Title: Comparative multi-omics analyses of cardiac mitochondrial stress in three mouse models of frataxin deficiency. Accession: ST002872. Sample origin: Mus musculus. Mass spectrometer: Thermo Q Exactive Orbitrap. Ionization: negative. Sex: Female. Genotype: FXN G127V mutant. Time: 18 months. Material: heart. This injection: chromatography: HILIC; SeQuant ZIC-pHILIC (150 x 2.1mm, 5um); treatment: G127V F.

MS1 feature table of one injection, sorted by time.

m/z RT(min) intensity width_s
239.067 2.68 1.3e4 25
132.057 2.68 1.3e4 17
138.031 2.70 5.0e4 64
186.997 2.70 2.5e4 5
122.061 2.70 1.6e4 24
128.018 2.70 1.4e4 46
209.949 2.72 9.4e4 9
244.965 2.72 8.3e4 10
246.962 2.72 3.6e4 9
200.986 2.72 2.0e4 7
227.000 2.72 1.9e4 5
137.010 2.72 1.7e4 29
183.041 2.72 1.6e4 173
145.999 2.72 1.4e4 13
130.060 2.72 1.3e4 13
397.003 2.74 7.1e4 6
107.050 2.74 5.9e4 8
188.006 2.74 3.9e4 8
183.004 2.74 2.8e4 9
202.091 2.74 2.7e4 8
177.048 2.74 2.1e4 29
126.970 2.74 1.8e4 186
150.004 2.74 1.6e4 23
156.049 2.74 1.5e4 14
164.046 2.74 1.5e4 27
498.289 2.77 2.4e4 20
132.038 2.77 1.8e4 167
117.075 2.77 1.8e4 17
329.943 2.77 1.7e4 6
153.092 2.77 1.6e4 8
125.900 2.77 1.6e4 42
149.977 2.77 1.4e4 20
269.249 2.77 1.4e4 12
234.098 2.77 1.3e4 10
178.998 2.77 1.3e4 12
241.072 2.79 1.2e5 18
483.151 2.79 1.7e4 10
214.988 2.81 1.1e5 8
242.007 2.81 8.1e4 9
225.017 2.81 5.2e4 8
141.092 2.81 4.5e4 18
149.001 2.81 4.2e4 7
216.985 2.81 3.9e4 8
213.026 2.81 2.9e4 10
211.097 2.81 1.7e4 16
167.061 2.83 2.6e4 14
112.012 2.83 1.5e4 42
116.043 2.83 1.4e4 24
154.022 2.85 2.4e4 18
119.025 2.85 1.6e4 34
177.905 2.85 1.3e4 13
163.076 2.87 8.0e4 8
236.096 2.87 3.3e4 5
253.144 2.87 1.8e4 9
329.233 2.87 1.6e4 7
151.021 2.87 1.4e4 14
205.072 2.87 1.4e4 44
173.057 2.87 1.3e4 9
121.041 2.90 3.4e4 22
285.182 2.90 2.9e4 8
198.041 2.90 1.8e4 183
125.044 2.90 1.7e4 51
200.129 2.90 1.5e4 7
187.097 2.92 7.7e4 10
144.992 2.92 5.7e4 7
234.064 2.92 3.6e4 8
418.281 2.92 2.1e4 5
162.982 2.92 1.5e4 47
125.061 2.92 1.5e4 30
151.008 2.92 1.4e4 9
138.039 2.92 1.4e4 56
195.077 2.92 1.4e4 16
145.999 2.92 1.2e4 13
149.988 2.94 8.6e4 66
190.108 2.94 5.1e4 5
203.002 2.94 3.2e4 9
465.285 2.94 3.0e4 5
170.082 2.94 2.8e4 38
150.002 2.94 2.7e4 58
247.072 2.94 2.6e4 8
199.097 2.94 2.3e4 25
229.144 2.94 2.2e4 16
225.113 2.94 2.0e4 8
189.113 2.94 1.9e4 8
197.082 2.94 1.8e4 16
262.093 2.94 1.4e4 10
138.028 2.94 1.3e4 10
171.103 2.96 1.1e5 25
187.134 2.96 8.7e4 8
185.028 2.96 6.8e4 8
512.268 2.96 5.1e4 7
183.102 2.96 2.8e4 10
391.285 2.96 2.7e4 8
135.031 2.96 2.5e4 34
451.306 2.96 2.2e4 9
152.071 2.96 1.9e4 108
232.082 2.96 1.7e4 30
122.072 2.98 9.7e4 9
149.989 2.98 8.6e4 31
207.012 2.98 6.1e4 8
369.228 2.98 3.1e4 8
128.031 2.98 2.3e4 7
150.044 2.98 1.7e4 16
303.037 2.98 1.6e4 52
154.037 2.98 1.3e4 22
246.057 2.98 1.2e4 14
232.065 3.01 3.0e4 14
228.160 3.01 2.7e4 7
119.976 3.03 2.1e4 13
203.046 3.03 1.7e4 20
137.010 3.03 1.4e4 25
160.999 3.03 1.3e4 10
211.134 3.05 2.3e4 31
112.980 3.07 2.7e4 14
128.039 3.07 2.2e4 52
204.970 3.07 1.7e4 43
151.021 3.07 1.6e4 8
148.999 3.07 1.5e4 21
213.067 3.07 1.2e4 18
177.047 3.09 2.0e4 24
211.010 3.09 1.8e4 13
274.962 3.09 1.5e4 8
119.039 3.09 1.4e4 18
124.015 3.09 1.3e4 26
88.012 3.09 1.2e4 18
181.009 3.12 4.5e4 174
254.013 3.12 2.4e4 22
356.103 3.12 2.2e4 26
146.013 3.12 1.6e4 24
395.089 3.12 1.3e4 29
269.212 3.12 1.2e4 9
257.969 3.14 2.8e4 18
156.965 3.14 1.8e4 102
109.001 3.16 4.4e4 52
149.977 3.16 1.8e4 18
103.976 3.16 1.7e4 12
194.988 3.18 1.1e5 20
226.978 3.18 8.2e4 17
248.960 3.18 4.0e4 10
119.025 3.18 1.8e4 35
200.056 3.18 1.4e4 146
117.075 3.18 1.4e4 38
160.025 3.18 1.3e4 33
112.990 3.20 8.4e4 21
101.981 3.20 3.3e4 31
232.046 3.20 1.7e4 142
277.144 3.20 1.5e4 30
112.982 3.22 8.2e4 20
170.944 3.22 4.6e4 20
74.962 3.22 1.5e4 98
164.046 3.22 1.3e4 10
212.056 3.22 1.2e4 20
113.017 3.25 3.3e4 22
150.003 3.25 2.7e4 137
237.098 3.25 1.6e4 41
157.014 3.25 1.5e4 30
431.047 3.25 1.4e4 17
173.009 3.25 1.3e4 12
174.986 3.27 5.7e4 21
112.955 3.27 2.5e4 14
149.947 3.27 1.8e4 12
166.993 3.27 1.4e4 24
125.007 3.29 1.3e4 33
118.030 3.29 1.3e4 16
336.037 3.31 8.5e4 37
186.041 3.31 1.6e4 117
193.050 3.33 2.0e4 67
274.962 3.33 1.2e4 9
96.987 3.38 1.5e4 25
209.949 3.38 1.4e4 14
291.027 3.40 1.8e4 129
122.044 3.40 1.5e4 21
100.986 3.40 1.5e4 47
148.970 3.40 1.2e4 16
154.026 3.42 4.2e4 12
151.008 3.42 1.7e4 72
246.981 3.42 1.6e4 38
210.054 3.42 1.3e4 18
239.067 3.44 1.4e4 26
211.061 3.44 1.4e4 18
174.077 3.44 1.3e4 9
125.061 3.46 1.5e4 31
128.040 3.48 2.2e4 105
154.037 3.48 1.4e4 45
151.021 3.48 1.3e4 50
122.036 3.48 1.3e4 20
155.108 3.48 1.2e4 16
179.903 3.48 1.2e4 21
116.080 3.51 1.5e4 23
170.011 3.51 1.4e4 38
160.999 3.51 1.4e4 23
235.102 3.51 1.4e4 22
208.065 3.53 3.8e4 21
116.907 3.53 3.4e4 20
294.055 3.53 2.8e4 34
160.897 3.53 1.9e4 16
202.015 3.53 1.5e4 13
106.981 3.53 1.3e4 39
187.072 3.53 1.2e4 16
149.988 3.55 8.4e4 55
109.001 3.55 4.6e4 46
118.904 3.55 3.0e4 20
174.023 3.55 1.7e4 18
162.894 3.55 1.7e4 20
151.009 3.55 1.5e4 7
206.046 3.55 1.5e4 118
166.994 3.55 1.4e4 89
137.010 3.55 1.3e4 10
183.077 3.55 1.2e4 10
132.900 3.55 1.2e4 20
137.967 3.55 1.1e4 10
149.977 3.57 1.5e4 10
136.051 3.57 1.5e4 22
176.093 3.59 2.0e4 22
202.987 3.59 1.2e4 10
138.067 3.59 1.2e4 12
94.925 3.62 4.2e4 129
239.140 3.62 1.4e4 38
100.012 3.62 1.4e4 30
212.056 3.62 1.2e4 10
274.962 3.62 1.2e4 10
277.059 3.64 1.1e5 25
304.078 3.66 6.0e4 26
186.077 3.66 1.5e4 13
389.291 3.66 1.4e4 10
132.057 3.66 1.3e4 38
150.886 3.66 1.3e4 66
92.928 3.68 6.0e4 129
128.031 3.68 2.3e4 66
177.905 3.68 1.7e4 71
168.914 3.68 1.3e4 52
301.104 3.70 8.8e4 26
119.025 3.70 1.8e4 42
242.086 3.73 1.8e4 22
173.057 3.73 1.2e4 22
209.045 3.73 1.2e4 21
187.051 3.73 1.2e4 8
149.947 3.75 1.9e4 11
205.035 3.75 1.9e4 37
269.249 3.75 1.3e4 30
183.102 3.75 1.2e4 22
209.949 3.77 1.6e4 13
98.949 3.79 4.3e4 13
100.946 3.79 1.8e4 11
150.004 3.79 1.6e4 118
96.987 3.79 1.5e4 11
203.046 3.79 1.4e4 53
135.031 3.81 2.2e4 32
196.038 3.81 1.9e4 15
140.072 3.81 1.5e4 86
199.061 3.81 1.3e4 16
110.044 3.81 1.3e4 15
162.982 3.81 1.3e4 37
183.077 3.81 1.3e4 21
163.061 3.84 1.4e4 83
145.999 3.84 1.3e4 55
116.043 3.84 1.3e4 33
149.061 3.86 9.2e4 45
220.082 3.86 4.6e4 24
193.062 3.86 1.8e4 202
151.021 3.86 1.5e4 35
202.014 3.86 1.5e4 57
389.291 3.86 1.4e4 8
188.986 3.88 9.7e4 16
154.026 3.88 4.3e4 41
177.055 3.88 1.2e4 8
121.041 3.90 4.3e4 8
211.072 3.90 2.4e4 31
150.044 3.90 1.8e4 21
148.077 3.90 1.2e4 13
112.023 3.92 2.1e4 12
187.015 3.92 1.7e4 60
109.000 3.99 4.0e4 29
252.045 3.99 3.4e4 19
303.037 3.99 1.6e4 48
183.066 3.99 1.5e4 17
246.057 3.99 1.4e4 70
141.023 4.01 1.2e4 23
112.048 4.04 1.8e4 7
187.072 4.04 1.5e4 65
202.108 4.06 2.4e4 31
467.301 4.08 2.2e4 68
236.093 4.08 1.6e4 27
235.046 4.08 1.5e4 49
204.066 4.08 1.3e4 25
209.949 4.08 1.3e4 24
122.061 4.08 1.2e4 9
182.021 4.08 1.2e4 15
213.044 4.10 1.7e4 23
177.048 4.12 2.3e4 79
146.013 4.12 1.6e4 57
157.014 4.12 1.4e4 84
100.986 4.12 1.3e4 41
121.041 4.15 4.0e4 12
112.987 4.15 3.0e4 43
204.924 4.15 1.4e4 24
187.061 4.17 1.6e4 28
166.062 4.17 1.5e4 98
138.039 4.17 1.3e4 15
82.030 4.17 1.2e4 36
138.031 4.19 4.7e4 94
148.970 4.19 1.4e4 61
239.067 4.19 1.3e4 46
146.036 4.19 1.2e4 16
121.944 4.21 8.8e4 129
163.999 4.21 1.7e4 74
427.053 4.21 1.2e4 29
160.999 4.21 1.2e4 32
117.075 4.23 1.3e4 32
249.061 4.23 1.3e4 33
183.077 4.23 1.3e4 9
135.031 4.26 1.6e4 8
100.012 4.26 1.2e4 32
118.030 4.28 1.2e4 44
144.981 4.30 1.6e4 135
154.037 4.30 1.6e4 11
195.030 4.30 1.4e4 46
198.892 4.30 1.2e4 19
149.989 4.32 8.1e4 68
119.030 4.32 1.5e4 146
151.008 4.32 1.5e4 25
136.051 4.32 1.3e4 50
203.046 4.32 1.2e4 15
170.011 4.32 1.2e4 15
234.098 4.35 9.3e4 36
121.041 4.35 3.8e4 73
125.900 4.35 1.7e4 67
205.072 4.35 1.2e4 9
174.077 4.37 1.6e4 34
150.948 4.41 1.8e4 129
124.015 4.41 1.4e4 8
160.040 4.43 4.5e4 32
150.042 4.43 3.5e4 72
220.029 4.43 3.0e4 20
148.906 4.43 1.7e4 16
301.056 4.43 1.7e4 45
158.871 4.43 1.7e4 16
148.999 4.43 1.4e4 29
303.037 4.43 1.4e4 25
232.082 4.43 1.2e4 17
149.989 4.46 6.9e4 11
177.034 4.46 1.9e4 186
195.933 4.46 1.4e4 95
162.982 4.46 1.3e4 7
135.031 4.48 2.2e4 19
149.977 4.48 1.6e4 52
214.833 4.48 1.5e4 11
119.976 4.48 1.4e4 21
134.865 4.48 1.3e4 24
193.050 4.48 1.2e4 32
125.900 4.50 5.5e4 15
109.001 4.50 4.1e4 69
146.908 4.50 3.8e4 23
223.798 4.50 2.4e4 17
127.897 4.50 2.4e4 33
112.048 4.50 2.2e4 64
221.800 4.50 1.4e4 12
110.001 4.52 3.6e4 62
212.056 4.52 1.3e4 37
147.946 4.54 4.2e4 20
204.970 4.54 1.5e4 66
258.984 4.54 1.5e4 50
177.905 4.54 1.3e4 16
168.999 4.54 1.3e4 9
169.834 4.57 2.6e4 39
107.956 4.57 1.5e4 47
122.072 4.59 4.5e4 106
149.945 4.59 3.6e4 37
227.067 4.61 1.1e5 20
125.900 4.61 4.8e4 12
132.868 4.61 2.1e4 43
149.947 4.61 1.7e4 16
261.134 4.61 1.6e4 27
431.047 4.61 1.2e4 53
219.015 4.61 1.2e4 7
287.088 4.63 6.0e4 19
209.045 4.63 1.4e4 47
119.039 4.63 1.4e4 30
213.067 4.63 1.3e4 83
417.322 4.63 1.2e4 64
290.063 4.65 5.3e4 19
265.041 4.65 4.1e4 16
172.098 4.68 3.7e4 38
183.066 4.68 2.9e4 19
177.048 4.68 2.2e4 44
181.051 4.68 1.5e4 32
166.062 4.68 1.2e4 15
199.134 4.68 1.2e4 13
151.020 4.70 1.6e4 21
111.024 4.70 1.4e4 9
160.051 4.70 1.2e4 12
172.830 4.72 3.9e4 59
135.056 4.72 1.5e4 85
112.012 4.72 1.5e4 58
111.016 4.72 1.4e4 13
174.829 4.72 1.4e4 28
106.041 4.72 1.3e4 21
112.017 4.74 2.1e4 18
407.280 4.74 1.6e4 42
109.008 4.76 4.6e4 205
